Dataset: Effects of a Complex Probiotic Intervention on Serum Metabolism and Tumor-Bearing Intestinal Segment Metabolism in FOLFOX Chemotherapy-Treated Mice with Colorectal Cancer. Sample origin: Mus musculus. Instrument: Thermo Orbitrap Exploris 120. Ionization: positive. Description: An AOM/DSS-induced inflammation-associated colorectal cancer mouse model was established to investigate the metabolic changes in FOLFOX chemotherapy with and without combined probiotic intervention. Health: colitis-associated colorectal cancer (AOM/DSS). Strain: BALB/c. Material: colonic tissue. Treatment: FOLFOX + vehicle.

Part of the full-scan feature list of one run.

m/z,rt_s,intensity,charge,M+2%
464.282,49,7.2e5,-,-
125.071,49,6.0e5,-,-
482.293,49,5.7e5,1,-
129.066,49,5.6e5,-,-
231.058,49,5.5e5,-,-
146.060,49,5.4e5,-,-
538.260,49,4.4e5,-,-
122.071,49,3.1e5,-,-
232.129,49,2.9e5,-,-
78.175,49,2.6e5,-,-
169.076,49,1.6e5,-,-
416.300,50,9.6e5,1,-
189.066,50,6.3e5,-,-
444.331,50,5.4e5,1,-
363.252,50,2.7e5,-,-
344.212,50,1.9e5,-,-
660.511,50,1.7e5,-,-
200.237,51,1.0e6,1,-
97.076,51,5.2e5,-,-
169.060,51,4.5e5,-,-
88.076,51,4.3e5,-,-
191.081,51,2.7e5,-,-
545.362,51,2.4e5,-,-
440.300,51,2.3e5,-,-
442.316,51,1.9e5,-,-
414.284,51,1.7e5,-,-
531.309,51,1.7e6,-,-
511.302,51,1.1e6,1,-
212.164,51,6.0e5,-,-
388.269,51,4.3e5,-,-
183.061,51,4.2e5,-,-
701.562,51,4.2e5,-,-
465.286,51,2.7e5,-,-
299.089,51,2.6e5,-,-
535.301,51,2.4e5,-,-
218.092,51,2.3e5,-,-
126.066,51,2.1e5,-,-
411.321,51,2.0e5,-,-
427.361,51,1.9e5,-,-
842.628,51,1.9e5,-,-
806.513,51,1.7e5,-,-
165.051,52,1.9e6,-,-
286.310,52,1.4e6,1,-
104.107,52,1.2e6,-,-
180.088,52,1.1e6,-,-
128.082,52,7.2e5,-,-
149.071,52,4.2e5,-,-
522.285,52,4.1e5,-,-
495.307,52,3.5e5,-,-
428.336,52,2.5e5,-,-
549.258,52,2.0e5,-,-
181.028,53,1.2e6,-,-
326.088,53,8.6e5,-,-
235.119,53,5.3e5,-,-
81.045,53,3.5e5,-,-
344.316,53,3.3e5,-,-
533.285,53,3.0e5,-,-
129.102,53,2.3e5,-,-
190.118,53,2.0e5,-,-
332.315,53,1.2e6,-,-
400.306,53,7.0e5,1,-
493.292,53,4.4e5,-,-
319.227,53,3.0e5,-,-
104.070,53,3.0e5,-,-
377.229,53,3.0e5,-,-
316.284,53,2.8e5,-,-
372.274,53,2.2e5,-,-
566.334,53,1.7e5,-,-
424.342,53,1.7e5,-,-
177.066,54,1.0e6,-,-
272.294,54,9.8e5,1,-
154.097,54,7.7e5,-,-
122.081,54,5.0e5,-,-
214.253,54,4.3e5,-,-
497.279,54,3.6e5,-,-
142.035,54,2.9e5,-,-
491.276,54,2.7e5,-,-
258.108,54,2.5e5,-,-
284.294,54,2.4e5,-,-
147.055,54,2.1e5,-,-
301.216,54,2.0e5,-,-
531.270,54,1.8e5,-,-
314.277,54,1.6e5,-,-
317.211,55,1.0e6,1,-
300.289,55,6.7e5,-,-
509.288,55,5.6e5,1,-
393.225,55,3.8e5,-,-
104.992,55,3.3e5,-,-
262.139,55,3.2e5,-,-
282.279,55,3.0e5,-,-
86.096,55,2.8e5,-,-
215.102,55,2.4e5,-,-
72.081,55,2.3e5,-,-
252.109,55,2.1e5,-,-
100.076,55,2.1e5,-,-
371.228,55,2.0e5,-,-
218.113,55,1.6e6,1,-
335.221,55,1.1e6,1,-
200.103,55,9.9e5,-,-
530.345,55,9.0e5,1,-
